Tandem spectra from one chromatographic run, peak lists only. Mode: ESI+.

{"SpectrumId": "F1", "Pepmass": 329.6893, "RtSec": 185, "peakList": [[87.042,7],[89.060,100],[107.072,5],[122.065,7],[133.084,17],[134.090,9],[143.940,6],[144.077,53],[166.091,54],[175.087,4],[177.113,14],[178.123,5],[181.061,4],[188.080,12],[188.105,37],[195.128,5],[210.118,8],[221.139,11],[232.133,9],[233.138,6],[283.172,5],[287.145,4]]}

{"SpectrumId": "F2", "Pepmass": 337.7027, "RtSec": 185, "peakList": [[89.060,100],[133.088,37],[166.088,45],[173.079,37],[177.110,65],[183.077,45],[187.031,25],[196.086,25],[207.056,37],[210.115,27],[218.102,32],[233.070,32],[240.112,30],[251.083,67],[254.140,37],[271.121,20],[277.094,27],[283.172,21],[293.144,24],[298.848,21],[315.161,93],[329.186,29]]}

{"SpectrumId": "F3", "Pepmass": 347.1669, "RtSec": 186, "peakList": [[103.039,5],[130.908,5],[133.088,13],[145.052,7],[153.095,5],[160.050,7],[167.028,5],[178.117,5],[188.104,10],[195.052,11],[234.925,7],[235.171,6],[257.107,7],[259.757,6],[268.982,5],[304.190,5],[318.026,7],[324.139,5],[330.090,6],[345.084,5],[345.165,5],[347.166,100]]}

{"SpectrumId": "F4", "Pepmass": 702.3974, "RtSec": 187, "peakList": [[133.084,2],[699.318,2],[702.397,100]]}

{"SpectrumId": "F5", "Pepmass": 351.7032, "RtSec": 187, "peakList": [[80.056,6],[89.060,100],[122.064,5],[133.085,68],[134.087,8],[144.077,54],[166.091,51],[175.094,15],[177.113,8],[178.112,12],[188.105,40],[210.114,25],[217.106,10],[221.135,9],[228.123,6],[250.160,14],[253.037,6],[254.148,6],[262.133,6],[277.174,6],[323.082,6],[332.178,6]]}

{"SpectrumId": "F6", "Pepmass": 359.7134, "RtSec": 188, "peakList": [[89.060,100],[133.086,55],[144.077,15],[145.020,11],[166.090,56],[177.115,47],[188.103,47],[205.094,15],[207.054,20],[210.123,30],[221.139,12],[232.132,28],[251.077,18],[254.141,21],[259.118,10],[262.127,30],[277.096,11],[327.093,10],[329.192,13],[337.173,15],[338.170,12],[351.204,36]]}

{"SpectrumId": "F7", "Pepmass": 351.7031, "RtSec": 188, "peakList": [[87.041,6],[88.981,5],[89.059,100],[133.086,62],[134.088,6],[144.078,38],[145.084,4],[152.110,6],[155.097,4],[166.089,38],[177.112,34],[178.122,5],[188.102,24],[210.119,21],[221.137,13],[232.134,9],[236.063,4],[239.152,7],[265.167,12],[283.183,5],[309.189,4],[312.162,4]]}

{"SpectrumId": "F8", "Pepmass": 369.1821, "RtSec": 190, "peakList": [[89.060,7],[107.069,7],[123.025,8],[145.108,10],[157.061,7],[160.042,8],[168.058,10],[178.087,7],[180.061,8],[216.060,10],[229.096,10],[239.001,8],[247.894,10],[249.026,8],[265.015,7],[276.195,7],[313.034,7],[327.040,8],[336.074,8],[357.029,10],[367.171,8],[369.184,100]]}

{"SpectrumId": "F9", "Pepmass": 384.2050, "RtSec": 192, "peakList": [[89.059,10],[90.064,1],[133.085,6],[144.077,4],[149.009,2],[166.090,6],[178.113,1],[188.103,2],[203.154,1],[210.118,3],[221.138,1],[232.129,2],[261.069,1],[267.017,1],[285.160,1],[359.659,1],[373.217,2],[373.720,2],[374.230,1],[381.700,6],[382.199,4],[384.205,100]]}

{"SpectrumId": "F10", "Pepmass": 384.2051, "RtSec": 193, "peakList": [[89.060,5],[137.076,1],[144.075,7],[145.074,1],[163.000,2],[166.089,3],[177.114,3],[183.131,1],[188.102,2],[207.052,2],[210.113,2],[229.068,2],[285.174,1],[309.185,2],[321.133,1],[347.165,1],[373.214,3],[373.717,1],[374.727,1],[381.697,6],[382.207,2],[384.206,100]]}

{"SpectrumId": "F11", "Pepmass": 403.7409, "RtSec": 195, "peakList": [[87.045,11],[89.060,100],[122.067,14],[133.086,51],[134.089,15],[144.078,24],[164.990,18],[166.091,26],[177.110,33],[188.105,23],[210.111,11],[221.142,23],[232.129,24],[233.072,11],[254.147,12],[271.092,9],[276.159,21],[381.195,11],[384.234,10],[384.734,10],[395.227,65],[395.733,13]]}

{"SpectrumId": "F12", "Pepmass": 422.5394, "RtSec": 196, "peakList": [[100.991,25],[130.929,14],[131.000,100],[149.013,55],[164.985,12],[167.023,20],[170.097,13],[201.055,13],[217.117,14],[227.924,21],[229.938,12],[243.942,13],[286.935,23],[287.951,15],[305.186,13],[307.999,14],[321.202,14],[356.670,13],[376.730,14],[377.021,55],[415.965,16],[420.677,17]]}

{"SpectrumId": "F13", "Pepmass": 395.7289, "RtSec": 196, "peakList": [[89.059,100],[102.068,10],[103.077,11],[133.087,30],[134.095,11],[138.138,10],[144.078,24],[157.083,10],[166.088,30],[175.094,17],[177.112,20],[179.109,11],[188.106,16],[206.086,9],[210.114,45],[221.141,13],[225.037,10],[235.050,10],[267.130,17],[272.129,15],[310.109,13],[395.732,13]]}

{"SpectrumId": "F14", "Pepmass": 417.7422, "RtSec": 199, "peakList": [[89.059,100],[90.065,19],[117.093,15],[124.991,15],[133.084,100],[134.088,23],[144.076,55],[155.081,11],[166.089,40],[177.112,37],[188.105,23],[196.084,11],[207.047,9],[221.140,9],[225.026,18],[232.121,16],[239.151,12],[247.933,11],[293.033,9],[305.155,12],[315.088,9],[374.244,10]]}

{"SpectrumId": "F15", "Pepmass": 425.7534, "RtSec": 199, "peakList": [[89.058,100],[133.085,97],[134.089,12],[144.074,24],[155.072,12],[166.092,40],[173.084,19],[177.114,18],[188.102,40],[195.094,27],[210.117,18],[232.132,27],[254.141,28],[261.128,13],[267.943,15],[299.174,13],[376.956,13],[377.024,19],[417.233,46],[417.743,17],[423.217,17],[424.224,18]]}

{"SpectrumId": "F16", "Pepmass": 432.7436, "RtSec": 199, "peakList": [[89.059,88],[121.100,36],[169.025,36],[173.080,100],[174.879,32],[195.094,42],[206.120,40],[210.119,36],[229.981,61],[231.085,51],[239.133,49],[272.134,38],[326.987,36],[351.199,32],[375.256,45],[376.161,38],[379.243,36],[397.169,43],[413.238,37],[415.233,38],[423.213,40],[424.233,50]]}

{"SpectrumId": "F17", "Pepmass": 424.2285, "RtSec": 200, "peakList": [[89.061,95],[98.975,26],[103.075,32],[131.001,29],[133.085,40],[149.012,100],[167.019,68],[177.113,97],[188.099,48],[191.094,37],[198.995,23],[199.101,27],[210.118,38],[239.122,33],[245.936,31],[249.110,23],[333.947,25],[376.742,38],[377.013,43],[378.019,31],[417.953,31],[424.227,43]]}

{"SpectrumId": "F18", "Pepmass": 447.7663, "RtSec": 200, "peakList": [[89.058,36],[103.081,17],[107.011,13],[133.085,100],[144.076,21],[166.077,20],[177.110,32],[188.103,36],[196.087,15],[199.123,16],[210.116,44],[239.139,14],[252.088,14],[254.139,15],[265.174,14],[276.158,34],[425.221,16],[428.258,20],[439.236,22],[439.281,14],[439.753,27],[440.263,24]]}

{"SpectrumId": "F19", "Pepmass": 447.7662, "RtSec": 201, "peakList": [[89.058,67],[103.043,9],[133.087,54],[159.982,9],[163.027,18],[177.112,25],[188.102,19],[199.110,9],[210.112,16],[221.142,24],[230.142,9],[232.133,16],[254.140,46],[283.172,11],[287.151,9],[298.137,10],[306.151,10],[428.757,13],[436.780,13],[439.251,100],[439.766,21],[446.218,18]]}

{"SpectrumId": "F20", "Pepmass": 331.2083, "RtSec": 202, "peakList": [[120.079,6],[149.008,3],[149.058,3],[151.079,2],[159.063,3],[168.052,3],[188.070,3],[209.837,4],[211.124,2],[247.081,3],[250.054,4],[271.137,2],[289.024,3],[291.027,3],[314.166,3],[329.113,2],[329.148,5],[329.194,16],[331.208,100]]}

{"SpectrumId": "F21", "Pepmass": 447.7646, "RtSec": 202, "peakList": [[89.059,100],[119.084,12],[133.087,39],[137.080,12],[144.077,22],[166.090,29],[171.105,12],[177.114,26],[188.104,34],[207.061,12],[210.120,55],[217.104,17],[232.127,29],[239.117,20],[277.096,19],[417.245,14],[437.291,13],[439.256,44],[439.751,15],[440.259,14],[446.238,15],[446.258,14]]}

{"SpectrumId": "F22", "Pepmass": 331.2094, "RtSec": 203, "peakList": [[117.107,3],[133.066,3],[140.988,3],[147.080,2],[148.106,3],[162.022,2],[165.093,2],[171.009,2],[171.115,3],[180.092,3],[199.005,3],[218.772,4],[218.982,2],[230.119,2],[232.077,2],[255.105,2],[291.069,3],[294.071,3],[301.135,3],[329.137,3],[329.193,19],[331.211,100]]}

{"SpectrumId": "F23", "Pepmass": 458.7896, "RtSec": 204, "peakList": [[87.045,12],[89.058,100],[133.084,80],[144.079,26],[155.098,11],[164.100,10],[166.091,15],[168.075,11],[177.113,55],[178.118,14],[188.105,15],[190.118,10],[199.117,14],[210.114,13],[221.142,29],[232.132,13],[265.167,11],[287.177,13],[352.013,12],[384.250,12],[450.280,14],[457.233,63]]}

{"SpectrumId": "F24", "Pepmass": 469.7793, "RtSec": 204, "peakList": [[89.058,100],[133.087,91],[144.077,27],[166.091,62],[175.091,26],[177.117,60],[188.103,37],[191.061,16],[221.134,24],[232.129,27],[243.157,16],[293.130,17],[322.205,18],[350.192,18],[417.234,17],[458.789,36],[461.076,19],[461.216,22],[461.267,30],[461.771,29],[461.982,16],[467.266,17]]}

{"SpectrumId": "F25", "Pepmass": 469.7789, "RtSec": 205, "peakList": [[89.058,100],[121.100,23],[132.006,21],[133.086,69],[144.072,20],[157.077,19],[161.068,31],[166.086,30],[177.110,26],[188.103,29],[207.111,30],[210.117,62],[242.926,21],[243.155,25],[265.164,28],[276.175,33],[303.145,32],[373.828,21],[409.097,25],[450.280,26],[461.271,23],[466.780,20]]}

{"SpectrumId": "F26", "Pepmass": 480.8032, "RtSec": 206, "peakList": [[89.058,100],[90.064,7],[107.069,11],[115.077,8],[124.081,7],[131.070,12],[133.086,63],[144.078,15],[166.090,24],[177.112,33],[188.107,7],[199.125,11],[215.090,7],[221.139,18],[232.138,10],[243.153,9],[265.167,7],[344.239,8],[353.105,7],[353.209,10],[478.230,9],[479.248,44]]}

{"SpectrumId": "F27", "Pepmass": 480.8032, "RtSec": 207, "peakList": [[89.058,93],[124.082,18],[129.090,10],[133.085,100],[134.087,30],[155.101,10],[155.117,15],[166.089,10],[177.112,69],[188.105,15],[199.124,18],[203.061,11],[205.099,16],[221.124,10],[232.134,23],[240.122,11],[305.203,17],[310.191,10],[318.701,10],[445.126,11],[461.281,11],[472.296,10]]}

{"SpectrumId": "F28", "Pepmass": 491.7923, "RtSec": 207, "peakList": [[89.058,48],[130.999,39],[133.085,100],[144.079,26],[166.091,42],[177.110,31],[194.052,26],[199.092,23],[210.118,67],[232.130,45],[233.064,45],[251.093,37],[271.144,24],[276.158,46],[335.155,26],[405.708,25],[423.209,32],[446.086,24],[461.273,25],[483.284,95],[483.780,77],[484.294,25]]}

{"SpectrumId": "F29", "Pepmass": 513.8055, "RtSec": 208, "peakList": [[89.060,99],[117.091,22],[133.085,100],[166.090,56],[175.092,17],[177.110,24],[188.103,18],[193.121,20],[221.136,40],[225.118,18],[253.139,17],[254.146,26],[277.098,26],[327.194,17],[363.396,16],[370.129,25],[411.099,18],[479.897,19],[502.811,17],[505.299,78],[505.802,70],[513.813,37]]}

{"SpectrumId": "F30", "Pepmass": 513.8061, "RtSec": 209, "peakList": [[87.043,18],[89.061,100],[133.085,99],[149.010,18],[166.090,34],[177.110,65],[188.101,27],[199.123,35],[210.122,28],[221.134,24],[232.130,33],[254.143,31],[276.157,20],[361.103,20],[401.150,18],[463.939,21],[499.281,18],[502.809,21],[505.298,65],[505.794,56],[506.307,31],[513.805,80]]}

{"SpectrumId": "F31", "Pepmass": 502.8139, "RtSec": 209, "peakList": [[89.059,87],[133.086,100],[177.112,72],[178.119,12],[188.102,40],[199.131,29],[208.130,12],[210.112,13],[221.139,39],[222.144,14],[232.135,19],[243.156,22],[252.164,15],[265.164,16],[287.176,12],[318.097,12],[377.139,22],[392.257,12],[494.304,22],[500.223,12],[500.726,13],[501.255,30]]}

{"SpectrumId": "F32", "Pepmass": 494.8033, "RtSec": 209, "peakList": [[75.033,7],[87.045,20],[89.058,66],[123.046,6],[124.079,6],[131.067,8],[132.985,7],[133.086,100],[134.090,12],[137.064,7],[146.099,11],[155.098,23],[175.096,10],[177.113,55],[221.143,14],[354.229,7],[391.183,7],[460.199,7],[477.088,7],[479.777,7],[493.264,9],[493.297,7]]}

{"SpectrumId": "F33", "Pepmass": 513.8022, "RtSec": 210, "peakList": [[89.060,100],[133.085,81],[144.079,22],[166.088,31],[177.115,82],[177.969,20],[188.104,60],[199.126,24],[208.139,23],[221.134,63],[276.155,21],[298.161,26],[314.728,21],[339.091,25],[364.837,23],[439.168,24],[492.350,20],[494.293,20],[505.158,23],[505.293,53],[505.796,25],[513.808,37]]}

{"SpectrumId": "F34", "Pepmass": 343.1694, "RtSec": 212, "peakList": [[133.088,5],[149.985,5],[151.109,4],[162.068,5],[162.970,4],[165.085,6],[165.993,7],[168.076,4],[193.086,5],[202.105,5],[203.179,6],[238.127,13],[241.044,5],[267.027,8],[269.122,5],[270.070,4],[280.987,4],[297.164,6],[322.062,7],[336.997,5],[341.153,5],[343.171,100]]}

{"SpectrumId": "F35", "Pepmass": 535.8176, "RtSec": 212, "peakList": [[89.059,100],[111.074,28],[113.064,15],[133.087,74],[134.089,21],[144.074,26],[155.100,16],[176.096,16],[177.113,95],[183.114,21],[185.011,17],[186.112,16],[193.043,19],[207.239,15],[210.116,37],[221.132,32],[243.156,34],[305.196,24],[306.098,25],[368.030,19],[485.226,22],[527.308,50]]}

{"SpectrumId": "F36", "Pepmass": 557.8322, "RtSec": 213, "peakList": [[89.057,51],[131.075,17],[133.087,53],[134.088,16],[175.094,15],[177.114,15],[188.103,33],[207.113,14],[210.120,19],[221.136,23],[232.105,14],[254.141,29],[263.143,13],[317.079,12],[336.242,13],[549.315,61],[549.825,29],[550.276,12],[550.330,12],[555.200,17],[555.289,14],[557.836,100]]}

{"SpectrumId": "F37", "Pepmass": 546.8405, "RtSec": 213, "peakList": [[89.059,82],[90.062,13],[133.086,100],[134.088,19],[166.091,22],[177.112,68],[185.136,13],[188.104,48],[210.048,12],[210.256,14],[212.831,12],[221.136,37],[232.130,24],[250.931,13],[254.143,17],[276.157,13],[395.225,13],[448.261,14],[504.092,13],[537.987,14],[545.288,93],[546.844,21]]}

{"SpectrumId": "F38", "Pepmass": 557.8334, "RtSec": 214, "peakList": [[89.059,83],[130.998,15],[133.084,87],[166.092,20],[177.110,32],[188.103,55],[195.073,17],[210.119,28],[221.135,46],[232.130,37],[276.154,26],[277.154,16],[283.175,21],[312.139,16],[455.737,21],[546.846,18],[548.830,18],[549.331,33],[549.816,65],[555.864,21],[556.218,33],[557.838,100]]}

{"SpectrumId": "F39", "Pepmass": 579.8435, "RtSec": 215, "peakList": [[88.044,13],[89.059,27],[90.064,13],[133.084,43],[134.073,16],[145.105,14],[146.100,17],[165.065,12],[167.071,14],[177.114,40],[210.119,15],[215.138,15],[254.139,15],[286.995,14],[296.200,15],[298.674,15],[381.880,16],[568.821,13],[571.326,36],[571.834,42],[577.340,13],[579.842,100]]}

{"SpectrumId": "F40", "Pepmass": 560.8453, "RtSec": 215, "peakList": [[80.053,23],[89.058,67],[102.069,29],[103.038,13],[107.068,20],[131.069,25],[133.086,72],[155.100,40],[177.112,100],[178.077,12],[178.114,25],[193.054,12],[199.128,27],[221.142,59],[243.153,12],[265.165,30],[266.171,13],[345.186,12],[408.225,13],[452.213,14],[485.346,12],[516.298,12]]}

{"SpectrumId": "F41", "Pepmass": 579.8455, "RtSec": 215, "peakList": [[89.060,48],[133.087,45],[166.088,42],[177.113,73],[193.053,20],[202.998,19],[221.136,19],[224.834,18],[243.155,17],[320.178,25],[399.247,17],[487.039,19],[543.344,15],[554.419,20],[563.267,16],[568.852,37],[571.334,100],[571.833,36],[577.359,39],[577.889,26],[578.297,20],[579.844,97]]}

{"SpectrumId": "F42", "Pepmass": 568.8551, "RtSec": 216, "peakList": [[89.061,87],[102.067,16],[124.078,12],[133.087,100],[137.920,17],[149.135,19],[166.093,29],[177.113,21],[179.127,12],[221.137,23],[229.159,12],[232.132,19],[245.147,16],[309.183,23],[370.256,12],[384.277,12],[523.279,14],[537.452,15],[540.021,15],[554.278,12],[560.817,12],[567.308,35]]}

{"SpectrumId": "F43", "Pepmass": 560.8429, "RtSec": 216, "peakList": [[87.044,16],[89.061,46],[102.066,21],[107.068,9],[132.895,10],[133.086,100],[155.099,31],[177.114,34],[199.125,15],[210.117,9],[221.140,15],[246.190,9],[260.061,9],[299.169,8],[361.243,9],[394.119,11],[395.028,8],[466.014,8],[496.113,8],[529.203,12],[557.840,9],[559.263,13]]}

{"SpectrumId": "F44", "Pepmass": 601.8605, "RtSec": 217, "peakList": [[89.058,69],[131.004,23],[133.084,100],[175.093,23],[177.113,97],[210.121,19],[219.134,19],[222.138,20],[239.155,37],[263.110,20],[283.166,21],[425.067,20],[427.792,26],[528.005,20],[545.564,20],[590.867,42],[591.384,21],[593.344,75],[593.838,52],[594.519,21],[600.317,26],[601.861,79]]}

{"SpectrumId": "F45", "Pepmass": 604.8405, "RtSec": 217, "peakList": [[89.060,26],[133.085,18],[177.113,15],[210.113,8],[232.121,7],[265.161,8],[311.067,8],[323.148,8],[386.233,11],[433.040,8],[441.954,10],[483.218,7],[523.271,7],[535.119,7],[563.299,8],[593.340,12],[593.845,10],[601.327,8],[601.849,20],[602.373,11],[602.866,18],[604.837,100]]}

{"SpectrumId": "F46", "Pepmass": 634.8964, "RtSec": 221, "peakList": [[89.059,100],[102.068,19],[113.059,16],[131.075,11],[133.084,91],[134.094,23],[145.966,10],[166.092,12],[223.163,11],[265.165,18],[276.070,10],[309.687,10],[341.131,8],[416.706,10],[448.190,10],[473.295,10],[489.273,9],[524.440,10],[535.180,9],[622.011,11],[623.316,10],[633.343,62]]}

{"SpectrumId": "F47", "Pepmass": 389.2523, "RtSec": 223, "peakList": [[89.066,4],[124.074,4],[126.093,5],[167.034,4],[170.098,5],[177.129,4],[179.107,4],[197.131,4],[209.084,5],[210.112,4],[234.009,4],[263.143,5],[278.186,4],[295.895,4],[304.068,7],[325.060,4],[332.099,5],[369.071,4],[370.458,5],[387.184,5],[387.232,11],[389.251,100]]}

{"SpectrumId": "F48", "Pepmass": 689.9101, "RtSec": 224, "peakList": [[79.046,21],[80.055,23],[87.045,33],[133.083,28],[195.138,20],[326.074,22],[327.097,26],[329.153,21],[347.165,23],[460.235,22],[505.192,21],[521.054,24],[570.580,25],[609.766,20],[622.009,24],[622.046,26],[678.928,34],[681.394,21],[681.909,29],[687.446,67],[688.372,27],[689.913,100]]}

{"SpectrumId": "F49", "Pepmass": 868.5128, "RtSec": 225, "peakList": [[81.033,10],[95.089,6],[140.082,6],[143.085,6],[147.078,6],[166.086,6],[169.102,5],[183.118,6],[197.149,7],[232.234,10],[293.220,6],[361.245,7],[399.343,8],[432.699,5],[452.917,5],[622.077,7],[629.261,5],[649.421,7],[708.400,7],[729.097,6],[807.725,6],[868.508,100]]}

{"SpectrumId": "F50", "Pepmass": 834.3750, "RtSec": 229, "peakList": [[81.031,6],[94.076,6],[97.064,7],[113.060,7],[163.117,6],[177.111,6],[180.102,100],[181.103,16],[215.937,7],[223.117,8],[280.178,6],[305.167,11],[305.185,15],[319.194,7],[525.295,6],[530.199,48],[531.207,16],[614.051,9],[644.053,7],[792.877,7],[815.169,6],[834.376,20]]}

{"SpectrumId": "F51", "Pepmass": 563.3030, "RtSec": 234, "peakList": [[89.057,22],[117.070,7],[131.006,12],[133.088,25],[146.088,10],[151.007,13],[159.118,7],[162.830,7],[177.114,14],[198.125,7],[232.132,7],[253.126,7],[294.841,8],[328.983,9],[447.511,7],[448.192,8],[457.217,7],[531.314,9],[556.717,8],[560.732,9],[561.409,13],[563.307,100]]}

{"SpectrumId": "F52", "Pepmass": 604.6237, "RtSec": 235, "peakList": [[134.087,7],[149.007,11],[171.110,8],[211.154,7],[215.127,100],[216.131,17],[255.056,7],[258.156,7],[259.148,13],[278.118,9],[293.182,10],[302.213,7],[303.177,23],[440.200,7],[475.223,7],[513.182,7],[567.332,8],[567.610,14],[568.337,8],[585.356,13],[586.362,7],[602.374,50]]}

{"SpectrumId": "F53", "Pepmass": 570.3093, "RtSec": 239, "peakList": [[121.065,15],[133.082,8],[161.131,12],[163.074,9],[178.122,14],[255.212,68],[273.224,11],[281.128,9],[353.174,34],[361.215,8],[365.281,16],[394.310,30],[397.284,9],[409.289,10],[412.281,9],[412.318,60],[413.329,32],[430.334,11],[454.336,13],[473.345,8],[510.291,42],[570.314,100]]}

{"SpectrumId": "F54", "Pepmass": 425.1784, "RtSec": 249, "peakList": [[130.999,57],[145.099,64],[167.025,74],[172.110,48],[238.144,71],[267.942,51],[270.988,46],[279.157,42],[283.166,54],[288.948,54],[289.944,55],[293.196,52],[297.988,48],[342.997,45],[365.158,100],[367.178,46],[377.021,96],[382.012,43],[382.090,61],[419.258,43],[423.170,70],[423.465,51]]}

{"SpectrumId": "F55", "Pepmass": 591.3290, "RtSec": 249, "peakList": [[86.095,10],[133.086,19],[155.097,10],[183.141,15],[187.032,11],[190.118,12],[221.138,10],[241.139,11],[279.117,11],[293.184,10],[426.230,11],[438.261,11],[464.226,13],[466.237,29],[467.234,13],[502.304,11],[526.626,13],[529.782,12],[533.072,14],[576.283,10],[589.308,16],[591.334,100]]}

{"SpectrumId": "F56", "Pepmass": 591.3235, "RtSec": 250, "peakList": [[106.962,11],[168.073,7],[169.020,12],[197.133,7],[199.137,7],[207.785,12],[235.098,8],[299.136,17],[300.156,8],[311.183,6],[384.143,7],[409.181,6],[436.510,8],[448.463,7],[464.226,13],[466.176,7],[466.230,31],[567.121,7],[571.280,8],[576.265,6],[589.301,25],[591.328,100]]}

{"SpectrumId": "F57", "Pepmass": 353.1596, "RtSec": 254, "peakList": [[109.066,9],[115.053,8],[134.103,7],[181.066,7],[183.127,9],[208.096,10],[211.123,8],[212.170,7],[213.058,7],[221.120,13],[226.979,6],[233.111,7],[234.131,15],[249.116,9],[250.256,6],[270.118,10],[281.088,8],[289.073,9],[293.135,34],[306.117,9],[306.987,8],[353.159,100]]}

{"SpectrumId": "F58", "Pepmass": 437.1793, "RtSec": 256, "peakList": [[93.067,10],[130.059,8],[133.099,11],[134.107,11],[149.099,8],[175.113,32],[192.098,9],[207.124,10],[235.134,45],[236.135,17],[248.989,14],[317.137,36],[319.111,12],[330.933,10],[336.311,10],[344.034,10],[362.394,11],[377.157,32],[378.169,12],[379.165,12],[381.092,10],[437.181,100]]}

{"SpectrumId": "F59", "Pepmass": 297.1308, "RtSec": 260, "peakList": [[84.080,3],[95.087,5],[126.100,4],[132.045,6],[155.105,8],[157.073,4],[158.059,3],[164.979,3],[177.127,3],[215.068,7],[215.126,5],[219.123,4],[235.129,4],[237.082,3],[237.113,17],[267.112,3],[273.100,3],[288.117,4],[293.682,6],[295.153,9],[295.210,3],[297.131,100]]}

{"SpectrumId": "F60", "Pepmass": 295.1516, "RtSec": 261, "peakList": [[84.043,8],[133.048,6],[153.122,5],[171.138,9],[175.111,7],[176.114,9],[193.027,7],[197.089,9],[199.132,6],[220.249,12],[235.109,5],[235.132,6],[237.111,10],[272.009,8],[272.249,11],[275.175,5],[279.238,7],[295.153,100]]}

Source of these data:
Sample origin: Homo sapiens
Mass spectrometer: maXis impact HD
Study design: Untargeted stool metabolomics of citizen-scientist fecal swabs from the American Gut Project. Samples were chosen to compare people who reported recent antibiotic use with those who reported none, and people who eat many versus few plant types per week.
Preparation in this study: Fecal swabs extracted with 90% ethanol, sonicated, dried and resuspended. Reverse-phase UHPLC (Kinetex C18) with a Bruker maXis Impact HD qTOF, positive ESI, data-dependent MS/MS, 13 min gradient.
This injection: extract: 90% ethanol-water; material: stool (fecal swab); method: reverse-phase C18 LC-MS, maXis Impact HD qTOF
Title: American Gut Phase 1 - Metabolomics
Tags: human, stool, fecal, metabolome
